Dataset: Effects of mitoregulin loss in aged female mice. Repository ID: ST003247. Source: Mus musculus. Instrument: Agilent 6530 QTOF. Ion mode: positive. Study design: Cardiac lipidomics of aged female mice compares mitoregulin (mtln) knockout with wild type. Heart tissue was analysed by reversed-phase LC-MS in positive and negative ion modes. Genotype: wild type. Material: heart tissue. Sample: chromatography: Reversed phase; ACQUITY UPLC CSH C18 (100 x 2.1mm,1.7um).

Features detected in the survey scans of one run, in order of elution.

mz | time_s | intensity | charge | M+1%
658.510 | 172 | 1.1e4 | - | -
454.279 | 172 | 1.1e4 | - | -
702.537 | 172 | 7.7e3 | 1 | 42
519.400 | 172 | 3.6e3 | - | -
326.305 | 172 | 3.6e3 | - | -
470.260 | 172 | 2.0e3 | - | -
532.332 | 172 | 1.8e3 | - | -
493.318 | 172 | 2.2e3 | - | -
614.484 | 173 | 1.5e4 | 1 | 36
549.364 | 173 | 3.4e3 | - | -
598.379 | 173 | 2.0e3 | - | -
226.181 | 173 | 1.9e3 | - | -
721.119 | 173 | 1.7e3 | - | -
659.510 | 174 | 4.5e3 | 1 | 32
244.191 | 174 | 3.6e3 | - | -
414.355 | 174 | 2.1e3 | 1 | 38
477.352 | 174 | 1.9e3 | - | -
512.334 | 174 | 1.8e3 | - | -
287.158 | 174 | 1.8e3 | - | -
413.395 | 174 | 1.8e3 | - | -
510.358 | 174 | 6.0e3 | 1 | 31
570.457 | 175 | 2.0e4 | 1 | 35
549.697 | 175 | 2.6e3 | 3 | 72
541.049 | 175 | 1.8e3 | - | -
995.594 | 175 | 1.7e3 | 2 | 97
334.304 | 176 | 1.9e3 | - | -
498.805 | 176 | 1.6e3 | 2 | 50
531.307 | 177 | 3.0e3 | 1 | 48
664.735 | 177 | 2.6e3 | - | -
173.078 | 178 | 2.0e3 | - | -
498.317 | 178 | 1.7e3 | - | -
618.380 | 179 | 4.9e3 | 1 | 50
664.067 | 179 | 3.9e3 | 1 | 30
632.395 | 179 | 3.0e3 | 1 | 44
492.981 | 179 | 2.1e3 | - | -
350.326 | 179 | 1.3e4 | 1 | 23
548.302 | 179 | 1.2e4 | - | -
739.467 | 179 | 3.1e3 | - | -
439.201 | 179 | 3.0e3 | 1 | 26
395.356 | 180 | 6.2e3 | - | -
289.278 | 180 | 3.1e3 | - | -
348.288 | 180 | 2.8e3 | 1 | 35
452.368 | 180 | 2.6e3 | 1 | 36
333.300 | 181 | 7.6e3 | - | -
306.299 | 181 | 2.2e3 | 1 | 27
377.325 | 182 | 1.3e4 | 1 | 20
441.440 | 182 | 5.4e3 | 1 | 32
355.284 | 182 | 1.9e3 | - | -
664.397 | 183 | 5.3e3 | - | -
455.456 | 183 | 3.2e3 | - | -
368.352 | 184 | 6.2e3 | 1 | 29
512.409 | 184 | 3.2e3 | - | -
414.356 | 184 | 2.9e3 | - | -
452.302 | 184 | 3.2e3 | - | -
357.301 | 185 | 1.3e4 | 1 | 26
455.279 | 185 | 8.8e3 | - | -
451.303 | 185 | 6.0e3 | - | -
423.330 | 185 | 4.7e3 | - | -
339.290 | 185 | 3.6e3 | 1 | 29
347.217 | 185 | 3.3e3 | - | -
446.336 | 185 | 2.8e3 | - | -
516.425 | 185 | 2.5e3 | 1 | 49
664.884 | 185 | 2.3e3 | 2 | 102
424.348 | 185 | 2.2e3 | - | -
462.378 | 186 | 6.2e3 | 1 | 28
504.425 | 186 | 5.8e3 | 1 | 38
518.441 | 186 | 2.9e3 | - | -
531.318 | 186 | 2.5e3 | - | -
592.057 | 186 | 2.3e3 | 3 | 125
504.578 | 186 | 4.1e3 | - | -
358.367 | 186 | 3.1e3 | - | -
442.295 | 186 | 1.7e3 | - | -
280.262 | 187 | 2.2e3 | - | -
672.436 | 188 | 6.9e3 | 1 | 44
392.307 | 188 | 4.2e3 | 1 | 31
505.080 | 189 | 3.7e3 | - | -
672.769 | 190 | 8.5e3 | 3 | 67
317.145 | 190 | 2.7e3 | - | -
465.315 | 190 | 1.7e3 | - | -
504.830 | 191 | 5.2e3 | 2 | 45
439.423 | 191 | 1.5e4 | 1 | 30
453.441 | 191 | 1.1e4 | 1 | 31
659.406 | 191 | 3.4e3 | 1 | 34
390.277 | 191 | 3.4e3 | 1 | 36
397.377 | 191 | 2.5e3 | - | -
584.465 | 191 | 1.7e3 | 1 | 42
780.976 | 193 | 2.9e3 | 2 | 86
484.361 | 193 | 2.7e3 | - | -
227.197 | 193 | 1.9e3 | - | -
228.196 | 194 | 1.6e4 | 1 | 17
226.180 | 194 | 6.2e3 | - | -
250.177 | 194 | 4.5e3 | 1 | 25
446.310 | 194 | 1.8e3 | - | -
485.363 | 194 | 1.6e3 | - | -
400.336 | 195 | 2.2e3 | - | -
540.849 | 196 | 2.0e3 | - | -
716.356 | 197 | 6.2e3 | 1 | 44
358.362 | 198 | 3.4e3 | - | -
635.423 | 199 | 2.1e3 | - | -
223.123 | 200 | 1.9e3 | - | -
181.126 | 200 | 1.8e3 | - | -
199.168 | 200 | 1.7e3 | - | -
200.165 | 201 | 1.9e4 | 1 | 13
198.149 | 201 | 9.2e3 | - | -
464.410 | 201 | 4.7e3 | 1 | 36
216.160 | 201 | 3.1e3 | - | -
222.142 | 201 | 6.8e3 | - | -
630.380 | 201 | 5.1e3 | 1 | 47
183.138 | 201 | 2.4e3 | - | -
426.371 | 201 | 2.3e3 | - | -
604.364 | 202 | 1.6e4 | 1 | 43
576.332 | 202 | 7.4e3 | 1 | 42
1078.566 | 202 | 4.3e3 | 1 | 70
397.204 | 202 | 2.9e3 | - | -
648.390 | 202 | 2.1e3 | - | -
163.112 | 202 | 1.9e3 | - | -
541.036 | 202 | 1.7e3 | - | -
646.413 | 202 | 1.6e3 | - | -
181.123 | 202 | 1.6e3 | - | -
634.415 | 203 | 9.2e3 | 1 | 28
300.289 | 204 | 4.9e3 | 1 | 28
261.130 | 205 | 2.1e3 | - | -
250.178 | 206 | 5.9e3 | - | -
221.173 | 206 | 3.4e3 | - | -
617.388 | 206 | 2.8e3 | - | -
496.418 | 206 | 2.2e3 | 1 | 31
223.118 | 206 | 2.0e3 | - | -
221.110 | 206 | 1.8e3 | - | -
616.052 | 206 | 2.3e4 | 3 | 109
228.196 | 206 | 1.7e4 | 1 | 15
244.190 | 206 | 8.1e3 | 1 | 13
226.180 | 206 | 7.0e3 | - | -
462.542 | 206 | 5.8e3 | - | -
462.292 | 206 | 4.8e3 | 2 | 70
831.489 | 206 | 2.9e3 | 2 | 99
266.170 | 206 | 2.1e3 | - | -
397.250 | 206 | 1.7e3 | - | -
462.289 | 207 | 4.8e3 | 2 | 71
554.673 | 207 | 2.1e3 | - | -
923.573 | 208 | 1.3e4 | 2 | 110
227.191 | 208 | 1.7e3 | - | -
651.490 | 208 | 3.5e3 | 1 | 45
530.378 | 209 | 6.4e3 | - | -
104.107 | 209 | 5.0e3 | - | -
452.392 | 209 | 2.4e3 | - | -
562.327 | 210 | 9.8e3 | - | -
614.342 | 210 | 3.6e3 | 1 | 40
1069.714 | 210 | 3.2e3 | 1 | 60
1047.733 | 210 | 2.6e3 | 1 | 58
563.340 | 211 | 2.4e3 | - | -
453.189 | 211 | 2.3e3 | - | -
715.584 | 213 | 6.5e3 | 1 | 41
457.400 | 213 | 5.0e3 | 1 | 36
402.333 | 213 | 2.8e3 | - | -
181.124 | 213 | 2.7e3 | - | -
507.331 | 213 | 2.3e3 | 1 | 41
731.590 | 213 | 2.1e3 | 1 | 55
180.138 | 213 | 1.7e3 | - | -
626.388 | 213 | 1.6e3 | - | -
445.400 | 213 | 2.0e4 | 1 | 27
216.159 | 213 | 1.9e4 | 1 | 13
396.250 | 213 | 1.6e4 | 1 | 23
198.149 | 213 | 1.2e4 | - | -
737.565 | 213 | 1.1e4 | 1 | 47
403.352 | 213 | 1.1e4 | 1 | 27
459.415 | 213 | 1.0e4 | 1 | 29
183.138 | 213 | 4.8e3 | 1 | 19
135.117 | 213 | 3.6e3 | - | -
334.273 | 213 | 3.4e3 | - | -
238.138 | 213 | 3.1e3 | - | -
431.382 | 213 | 2.9e3 | 1 | 31
199.149 | 213 | 2.8e3 | - | -
163.112 | 213 | 2.5e3 | - | -
192.136 | 213 | 2.1e3 | - | -
153.127 | 213 | 2.1e3 | - | -
408.367 | 213 | 2.0e3 | - | -
165.127 | 213 | 1.9e3 | - | -
440.411 | 213 | 1.7e3 | - | -
193.144 | 214 | 6.5e3 | - | -
574.370 | 214 | 2.8e3 | 2 | 65
170.154 | 214 | 2.1e3 | - | -
223.130 | 214 | 1.7e3 | - | -
395.245 | 215 | 5.8e3 | 3 | 76
382.368 | 216 | 1.5e4 | 1 | 29
1183.711 | 216 | 8.6e3 | 1 | 69
361.232 | 216 | 2.8e3 | - | -
378.333 | 216 | 2.2e3 | - | -
422.347 | 217 | 2.5e3 | - | -
427.303 | 218 | 1.2e4 | - | -
326.305 | 218 | 5.0e3 | - | -
748.956 | 218 | 2.6e3 | 2 | 93
546.433 | 218 | 2.4e4 | 1 | 35
497.288 | 218 | 1.8e4 | 1 | 30
504.388 | 218 | 1.4e4 | - | -
381.298 | 218 | 1.4e4 | 1 | 27
560.452 | 218 | 1.1e4 | 1 | 31
256.263 | 218 | 7.7e3 | 1 | 26
465.337 | 218 | 7.1e3 | - | -
399.310 | 218 | 6.7e3 | - | -
558.436 | 218 | 6.0e3 | 1 | 44
